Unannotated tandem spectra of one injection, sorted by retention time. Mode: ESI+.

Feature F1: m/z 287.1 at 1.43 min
<pre>
269.9 100
268.9 99
270.9 58
158.8 57
229.8 33
268.0 16
154.8 11
227.9 11
173.8 7
286.8 6
139.8 3
244.0 3
</pre>

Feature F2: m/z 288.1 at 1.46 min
<pre>
269.0 100
158.8 40
270.0 38
229.8 29
270.9 20
243.9 5
173.9 4
209.0 3
214.0 3
212.0 3
261.9 3
</pre>

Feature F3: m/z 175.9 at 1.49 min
<pre>
73.8 100
156.9 97
157.9 87
146.9 66
158.9 65
131.8 51
132.9 49
118.9 31
59.8 25
62.7 24
159.8 20
129.9 17
115.9 17
149.8 13
148.0 12
104.9 10
69.8 7
114.8 6
131.0 6
74.8 5
160.9 5
133.9 5
92.9 4
116.8 4
148.9 4
175.9 4
94.7 4
80.8 4
</pre>

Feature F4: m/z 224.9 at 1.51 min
<pre>
205.8 100
206.9 97
208.9 54
157.9 53
209.9 50
207.8 47
164.7 47
210.8 46
180.9 45
98.7 31
196.9 30
96.6 23
73.8 19
175.8 18
195.9 17
182.0 17
198.8 15
197.8 14
180.0 11
191.8 9
214.9 8
199.9 8
212.0 7
224.8 7
183.0 6
214.0 6
129.0 5
212.9 5
</pre>

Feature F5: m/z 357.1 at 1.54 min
<pre>
285.8 100
339.0 67
337.9 63
284.8 53
286.8 51
164.7 46
267.9 42
339.9 37
327.9 34
309.9 27
268.9 23
299.0 22
287.9 21
266.9 16
269.9 11
297.9 11
199.8 11
329.9 10
155.8 10
329.0 8
295.9 8
300.0 7
288.9 7
320.9 7
312.0 7
313.9 7
341.0 6
310.9 6
</pre>

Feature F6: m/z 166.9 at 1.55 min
<pre>
148.8 100
119.8 22
147.8 16
138.9 14
139.8 13
122.9 13
78.8 10
138.0 8
149.8 7
123.9 7
120.9 6
152.9 5
97.8 5
151.9 4
124.9 3
106.9 3
108.9 3
110.9 3
94.9 3
</pre>

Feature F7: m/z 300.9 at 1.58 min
<pre>
283.0 100
282.0 48
283.9 35
243.8 15
242.9 11
226.0 9
254.9 8
232.9 8
186.0 8
300.9 7
231.8 7
256.0 7
256.9 7
187.9 5
285.0 4
172.0 4
272.8 4
271.9 4
265.0 4
176.0 4
164.7 4
184.9 4
250.8 4
273.9 3
146.9 3
187.0 3
139.9 3
239.1 3
</pre>

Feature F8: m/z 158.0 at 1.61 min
<pre>
113.8 100
73.8 50
112.8 44
111.8 16
128.8 10
74.8 9
131.8 7
138.7 6
114.8 6
130.8 5
98.7 5
99.8 3
139.8 3
141.8 3
</pre>

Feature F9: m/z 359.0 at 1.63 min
<pre>
342.0 100
341.0 83
339.9 80
287.8 56
286.8 39
329.8 26
269.9 23
289.9 21
299.9 21
331.8 19
285.9 18
300.9 18
311.9 16
299.0 16
268.9 14
288.8 14
301.9 14
140.0 12
231.9 12
322.9 11
297.9 10
315.9 10
290.8 10
313.9 10
330.8 10
245.0 10
313.0 9
314.9 9
</pre>

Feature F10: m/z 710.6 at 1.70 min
<pre>
667.3 100
592.9 38
673.0 36
692.1 36
668.2 36
674.0 35
650.8 28
691.1 27
594.9 25
674.9 25
594.0 24
693.0 23
651.9 23
663.8 21
569.4 20
652.9 20
591.9 18
591.0 18
672.0 14
665.0 14
641.8 12
662.8 11
577.0 11
649.0 10
642.7 9
634.9 9
671.0 8
579.0 8
</pre>

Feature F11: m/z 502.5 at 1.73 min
<pre>
484.1 100
365.1 57
485.1 32
459.2 22
457.2 17
310.0 11
483.0 11
366.1 11
444.0 8
460.2 7
443.0 7
408.1 7
385.9 6
466.0 5
458.2 5
382.2 5
347.1 5
444.9 5
474.1 5
383.9 5
441.1 5
320.1 4
442.1 4
431.2 4
386.9 4
384.9 3
213.9 3
465.0 3
</pre>

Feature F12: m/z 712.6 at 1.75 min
<pre>
669.4 100
594.9 98
595.9 90
676.9 76
674.9 75
694.1 73
675.9 69
597.0 66
654.0 63
693.0 57
653.0 55
668.3 52
655.0 50
593.9 46
666.8 45
695.1 43
665.8 36
592.9 32
670.4 28
597.9 26
643.7 24
644.7 22
673.9 21
664.8 21
655.9 19
696.0 18
672.9 17
651.0 17
</pre>

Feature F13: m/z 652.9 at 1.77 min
<pre>
633.3 100
377.3 58
634.3 40
351.2 27
395.2 21
536.9 17
378.3 16
616.0 15
535.9 14
616.9 13
594.0 13
595.0 11
635.4 11
369.2 10
535.0 10
533.9 9
615.1 9
352.3 7
605.9 7
593.1 7
396.2 5
613.9 5
592.1 5
583.9 5
584.8 4
359.3 4
521.0 4
607.0 4
</pre>

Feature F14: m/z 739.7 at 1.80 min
<pre>
695.3 100
702.8 50
622.7 49
696.4 37
621.6 36
721.1 31
681.1 30
697.4 27
703.8 25
693.8 25
700.9 24
597.3 23
623.8 21
681.8 19
692.9 19
721.9 19
620.8 17
692.4 14
716.7 14
599.5 12
679.1 12
722.5 10
720.3 10
701.8 9
711.7 9
602.6 8
723.0 8
618.8 8
</pre>

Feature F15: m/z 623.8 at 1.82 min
<pre>
605.1 100
606.1 61
587.9 48
565.0 48
506.8 44
586.9 42
566.0 40
507.8 39
505.9 32
349.2 31
504.9 31
577.9 28
576.6 25
604.1 21
584.9 19
563.0 19
554.9 19
508.8 19
564.0 19
586.0 17
567.0 17
367.2 16
555.9 14
351.2 14
577.2 13
497.9 9
476.0 9
549.1 9
</pre>

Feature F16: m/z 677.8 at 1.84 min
<pre>
659.3 100
377.2 78
560.2 50
660.3 40
561.0 38
641.0 34
641.9 33
559.0 32
618.8 31
395.2 28
620.0 25
378.1 25
562.0 25
658.2 22
631.9 20
640.0 19
630.9 14
562.9 12
609.8 11
639.0 10
621.0 10
617.1 9
359.3 9
617.9 8
608.6 8
544.9 7
661.2 6
362.0 6
</pre>

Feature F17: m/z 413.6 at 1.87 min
<pre>
395.1 100
355.9 25
396.1 25
354.9 14
376.9 13
368.0 12
301.1 10
378.0 9
296.9 8
344.8 8
294.9 7
394.2 7
353.9 7
366.9 6
295.9 6
352.9 6
288.0 5
297.9 5
369.1 4
346.0 4
283.9 4
384.8 4
164.7 3
375.0 3
140.0 3
385.8 3
299.0 3
</pre>

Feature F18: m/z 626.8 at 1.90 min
<pre>
607.3 100
608.3 73
351.2 62
510.0 62
568.0 57
590.9 49
589.9 48
609.2 42
569.0 42
511.0 32
580.9 26
508.9 25
579.9 23
369.2 22
507.9 21
352.2 19
558.7 17
479.0 16
569.9 16
588.9 15
566.9 14
512.0 13
495.1 12
565.7 12
587.8 12
557.7 11
553.1 10
610.2 10
</pre>

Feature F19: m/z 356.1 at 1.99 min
<pre>
337.0 100
284.8 81
337.9 52
339.0 36
266.9 32
164.7 32
296.8 18
327.9 17
298.9 13
318.9 12
285.8 11
310.9 11
309.9 11
286.9 9
268.8 9
297.8 8
199.8 8
238.8 7
312.9 7
314.8 6
328.9 6
294.9 6
251.9 6
267.9 5
340.0 5
283.9 5
295.8 5
249.9 5
</pre>

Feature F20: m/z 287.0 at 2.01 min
<pre>
269.9 100
269.0 99
229.8 43
227.9 31
268.0 31
270.9 25
154.8 20
158.8 18
243.9 8
228.8 7
208.9 7
159.9 7
286.8 6
213.8 6
249.9 5
261.9 5
131.9 5
173.9 4
240.9 4
257.9 4
241.9 3
227.0 3
188.9 3
216.8 3
212.1 3
218.8 3
</pre>

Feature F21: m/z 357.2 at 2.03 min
<pre>
285.8 100
286.8 65
284.9 51
267.9 38
268.9 28
339.0 26
340.0 21
266.9 18
337.9 17
287.8 15
269.9 13
164.7 12
327.8 12
298.9 11
309.9 10
341.0 7
270.9 7
320.8 6
297.9 5
328.9 4
288.9 4
313.0 4
311.0 4
312.0 4
330.0 4
296.9 4
199.9 3
295.9 3
</pre>

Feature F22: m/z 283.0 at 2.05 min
<pre>
266.9 100
265.9 96
265.0 20
213.9 20
267.9 18
263.9 17
237.9 6
268.8 5
228.7 4
210.9 4
140.0 3
164.9 3
</pre>

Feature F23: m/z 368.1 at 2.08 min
<pre>
309.9 100
350.0 44
349.0 19
256.8 14
308.9 13
351.0 13
190.9 12
213.9 10
307.9 10
291.9 9
212.9 9
140.0 8
176.9 7
311.0 7
281.0 6
324.0 5
323.0 5
332.0 5
326.9 5
339.9 4
239.0 4
221.0 4
251.9 4
306.1 4
249.9 4
327.8 3
325.0 3
175.9 3
</pre>

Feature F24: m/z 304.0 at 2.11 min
<pre>
284.9 100
285.9 63
174.8 53
243.0 48
250.9 47
259.0 38
286.9 31
244.8 25
260.1 24
245.8 22
261.0 17
243.9 15
274.0 15
232.9 14
139.8 14
231.9 12
112.8 11
186.0 11
175.9 10
246.8 9
229.9 8
189.8 8
275.0 7
176.9 7
257.9 6
268.7 5
217.0 5
257.0 5
</pre>

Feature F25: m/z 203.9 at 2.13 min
<pre>
184.9 100
185.9 63
174.8 57
186.9 41
161.0 39
147.0 25
129.0 24
176.9 24
132.9 20
158.9 19
131.9 19
175.9 18
74.9 16
120.8 15
157.0 15
187.9 13
82.8 13
188.9 12
118.9 11
69.9 11
194.9 11
73.9 10
159.9 10
173.9 9
164.9 8
157.9 8
184.0 7
162.0 7
</pre>

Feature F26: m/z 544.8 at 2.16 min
<pre>
526.2 100
427.9 61
527.2 59
486.0 54
487.0 48
507.9 44
509.0 42
426.9 39
425.9 39
428.9 38
487.9 33
528.1 31
525.1 26
499.0 23
484.0 22
509.9 20
475.9 19
429.9 19
485.1 19
507.0 17
505.8 17
476.9 15
497.6 13
500.0 11
425.2 11
372.1 9
515.3 9
414.0 8
</pre>

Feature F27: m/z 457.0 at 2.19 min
<pre>
439.1 100
399.0 89
440.0 64
397.9 61
438.0 55
399.9 44
327.9 33
420.9 27
419.9 24
310.0 24
339.8 23
388.9 21
387.9 20
342.9 17
397.0 16
428.0 15
325.9 15
340.9 15
421.9 14
389.8 14
412.0 13
341.9 13
383.1 11
395.9 11
410.0 11
386.0 11
360.1 11
337.9 10
</pre>

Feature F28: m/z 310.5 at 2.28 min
<pre>
291.9 100
264.9 33
238.9 29
292.9 24
190.9 24
172.9 22
216.9 11
251.8 10
252.8 9
291.0 9
249.9 6
265.9 6
267.1 5
140.0 4
282.9 4
192.0 4
286.7 4
159.0 3
</pre>

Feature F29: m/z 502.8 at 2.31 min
<pre>
484.1 100
485.0 60
365.1 56
459.2 26
443.9 22
383.9 19
457.1 19
385.9 16
386.8 15
445.0 15
466.0 14
366.1 12
443.0 11
486.1 10
467.0 9
384.9 9
442.0 8
474.2 8
460.2 7
408.2 7
456.0 6
405.1 6
434.8 6
433.8 6
458.2 6
445.9 5
298.7 5
347.1 5
</pre>

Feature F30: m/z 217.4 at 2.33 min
<pre>
130.8 100
80.6 52
198.9 50
172.9 12
159.9 10
200.0 10
98.7 8
90.7 7
148.8 5
188.9 5
175.1 4
180.7 4
158.8 4
173.8 4
145.9 4
161.0 4
131.8 3
146.8 3
</pre>

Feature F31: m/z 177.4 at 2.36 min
<pre>
158.8 100
159.8 61
73.8 56
117.9 50
133.8 30
120.9 29
148.8 27
132.9 18
160.8 18
119.9 17
106.9 16
135.0 15
94.8 10
151.8 8
62.7 8
80.9 6
150.0 6
74.9 6
150.8 5
130.9 5
108.8 4
162.9 4
136.9 4
118.8 3
92.9 3
</pre>

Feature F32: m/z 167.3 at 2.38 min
<pre>
148.8 100
139.8 28
138.9 18
149.9 12
119.8 9
122.9 9
97.9 8
120.8 7
152.9 7
166.9 7
123.9 7
78.8 6
156.8 6
125.0 5
157.8 4
94.7 4
134.8 4
110.9 4
147.9 3
96.9 3
140.9 3
</pre>

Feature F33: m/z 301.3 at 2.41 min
<pre>
283.0 100
284.0 42
282.0 33
242.8 24
243.9 22
232.9 13
225.9 12
185.9 9
255.0 8
256.0 8
265.0 7
188.0 7
285.1 7
171.9 6
140.0 6
273.0 6
147.0 5
175.9 5
256.9 5
250.8 4
271.9 4
231.9 4
240.8 4
112.8 4
170.9 4
128.9 3
203.9 3
258.0 3
</pre>

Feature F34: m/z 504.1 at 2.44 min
<pre>
485.1 100
486.2 52
366.1 28
445.9 25
445.0 23
460.2 20
458.0 18
386.9 17
467.9 17
466.9 16
386.0 15
387.9 14
365.1 13
443.0 12
434.8 10
384.9 10
444.0 10
487.1 9
435.9 9
447.0 9
405.0 8
457.0 8
389.0 7
475.0 6
461.3 6
459.2 6
367.1 5
464.9 5
</pre>

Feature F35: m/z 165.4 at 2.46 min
<pre>
146.8 100
119.8 36
136.9 33
109.0 30
150.9 27
147.8 22
122.8 20
148.9 15
120.9 15
94.8 14
134.9 11
137.9 11
107.0 9
123.9 8
118.8 7
80.9 7
121.9 7
132.9 6
136.0 5
99.9 4
104.9 4
138.9 4
107.9 3
92.9 3
</pre>

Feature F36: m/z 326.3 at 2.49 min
<pre>
308.0 100
307.0 85
267.8 39
309.0 36
265.8 30
281.0 22
140.0 18
213.8 18
268.9 17
302.5 13
284.9 12
266.9 12
305.8 11
209.9 11
280.0 11
282.0 10
155.9 10
233.0 10
296.9 10
292.9 9
283.1 9
211.0 8
207.9 8
289.9 7
325.9 6
279.0 6
299.0 6
297.9 6
</pre>

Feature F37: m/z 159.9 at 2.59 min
<pre>
114.8 100
132.8 81
73.8 74
130.8 67
140.8 49
141.8 48
90.7 40
115.8 33
112.8 26
116.8 24
145.0 22
113.8 18
131.8 17
74.8 15
143.9 10
69.9 8
104.9 7
99.8 7
142.9 6
118.9 5
86.8 5
56.8 4
159.8 4
133.9 4
118.0 4
146.0 3
100.9 3
</pre>

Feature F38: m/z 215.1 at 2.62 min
<pre>
196.9 100
195.9 50
96.6 23
154.9 23
197.9 19
98.7 13
155.9 9
153.9 9
186.8 9
170.9 8
172.0 5
169.9 5
214.9 4
199.0 4
158.9 4
159.9 3
158.0 3
</pre>

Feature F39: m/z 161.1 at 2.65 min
<pre>
132.9 100
143.8 52
118.8 46
104.8 32
142.9 25
73.9 18
144.8 18
115.9 18
131.9 11
141.8 7
145.9 7
133.8 7
113.8 4
114.8 4
130.9 4
146.9 3
90.8 3
</pre>

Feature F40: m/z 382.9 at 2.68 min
<pre>
365.0 100
365.9 96
325.9 71
323.8 56
364.0 25
265.8 18
324.9 14
310.0 13
254.0 11
367.1 10
190.9 9
139.9 8
267.8 8
266.8 6
155.9 6
321.9 6
345.9 5
339.1 5
322.9 5
343.6 4
335.9 4
272.9 4
229.9 4
313.9 4
346.9 4
348.0 3
213.9 3
340.0 3
</pre>

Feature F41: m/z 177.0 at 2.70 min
<pre>
158.8 100
73.8 95
131.9 43
159.8 32
133.8 29
157.9 20
62.8 17
132.8 16
148.9 15
120.8 13
117.9 11
147.9 10
149.9 9
134.9 9
160.9 8
130.8 7
119.9 6
106.9 6
94.9 5
74.8 4
69.8 4
116.7 4
151.9 4
</pre>

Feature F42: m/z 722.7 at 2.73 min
<pre>
686.0 100
605.9 84
663.8 80
704.1 72
686.9 57
703.4 56
606.9 56
603.8 46
664.9 46
705.1 44
604.9 41
653.7 36
685.1 33
676.1 32
675.5 30
676.9 29
662.8 24
590.9 24
654.7 23
684.0 23
648.7 22
590.0 21
661.9 17
595.7 16
647.8 16
589.0 16
607.9 14
665.9 13
</pre>

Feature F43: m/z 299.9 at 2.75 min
<pre>
280.9 100
282.0 56
282.9 34
284.0 13
242.8 9
231.9 9
230.8 9
270.9 7
241.9 6
272.0 6
240.8 6
186.0 6
300.0 6
262.9 5
169.8 5
254.9 5
238.8 5
180.8 5
250.8 4
212.9 4
256.0 4
272.9 4
252.9 4
232.9 4
195.0 4
112.7 3
260.7 3
254.0 3
</pre>

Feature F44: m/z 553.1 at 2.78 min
<pre>
534.0 100
495.0 59
535.1 58
516.9 49
536.0 43
493.9 42
515.9 31
435.9 29
496.0 28
479.0 26
405.0 22
436.9 21
437.8 20
517.9 19
506.8 18
484.6 14
505.8 14
483.7 13
434.9 13
433.8 13
493.0 13
508.0 11
485.8 11
477.9 10
424.1 10
310.1 10
480.1 10
421.0 9
</pre>

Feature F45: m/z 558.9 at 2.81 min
<pre>
441.9 100
501.0 100
542.2 91
541.1 86
499.9 84
540.1 81
523.0 55
442.9 54
521.9 54
501.9 49
498.1 49
440.9 45
439.9 42
512.9 42
539.3 39
489.8 37
443.9 36
499.0 33
490.8 30
511.6 29
524.0 27
483.9 22
514.0 21
519.9 21
432.8 20
491.9 19
485.1 17
425.9 15
</pre>

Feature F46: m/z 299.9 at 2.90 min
<pre>
280.9 100
281.9 52
282.9 25
242.8 11
231.8 10
270.9 9
255.9 7
272.0 7
299.9 7
230.8 7
186.0 6
241.8 6
238.8 5
169.9 5
212.9 5
180.8 5
240.9 5
255.0 5
232.9 5
112.6 5
284.0 4
273.0 4
262.8 4
250.8 4
253.9 4
257.0 4
260.7 3
239.9 3
</pre>

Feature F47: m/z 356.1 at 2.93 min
<pre>
336.9 100
284.8 50
337.9 48
164.7 32
339.0 28
266.9 19
327.9 19
309.9 12
287.9 12
298.9 11
296.9 11
285.8 11
297.9 10
268.9 7
310.9 7
295.9 6
339.9 6
328.9 6
286.8 5
313.0 5
326.8 5
251.9 5
314.8 5
294.9 5
268.0 5
308.9 5
315.7 5
319.9 4
</pre>

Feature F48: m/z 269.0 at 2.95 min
<pre>
252.9 100
254.8 48
250.9 38
249.9 24
253.8 23
150.9 21
251.9 20
168.9 13
222.9 13
255.8 12
240.8 9
96.7 8
135.9 7
229.9 7
209.9 6
200.8 6
225.0 5
232.8 5
256.8 5
223.9 4
155.9 4
231.9 4
241.9 4
226.0 4
239.9 3
268.8 3
</pre>

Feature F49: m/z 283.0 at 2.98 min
<pre>
266.9 100
265.9 53
264.9 42
267.9 26
213.8 20
264.0 11
268.9 10
282.7 4
</pre>

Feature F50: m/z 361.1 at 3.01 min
<pre>
342.9 100
342.0 33
343.9 32
302.9 25
213.9 21
301.8 15
244.8 14
304.0 12
326.0 11
317.0 11
292.8 9
242.7 8
232.0 7
332.0 7
140.0 7
324.9 6
332.9 6
331.0 6
360.8 5
274.9 5
256.0 5
321.8 5
319.6 5
316.0 4
291.8 4
243.8 4
233.0 4
334.0 4
</pre>

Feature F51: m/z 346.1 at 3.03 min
<pre>
328.0 100
327.0 89
309.9 63
287.9 40
328.9 34
215.9 26
286.9 18
310.9 15
217.0 12
301.0 12
302.0 9
288.9 9
271.9 8
316.9 8
308.9 6
190.9 6
269.9 5
303.0 5
176.0 5
285.9 5
276.9 5
317.9 5
231.9 5
233.0 5
284.8 5
345.9 4
278.8 4
318.9 4
</pre>

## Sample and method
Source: Vibrio coralliilyticus
MS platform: LTQ FT
Preparation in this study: Microbial colonies sampled directly with a Prosolia flow-probe liquid microjunction surface sampling; MS1 acquisition on LTQ FT.
This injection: material: microbial culture; method: flow-probe liquid microjunction sampling, LTQ FT, MS1
Project: 40 Microbial Strains Worldwide Real-Time Metabolomics Using Flow-Probe Raw Thermo Files
Accession: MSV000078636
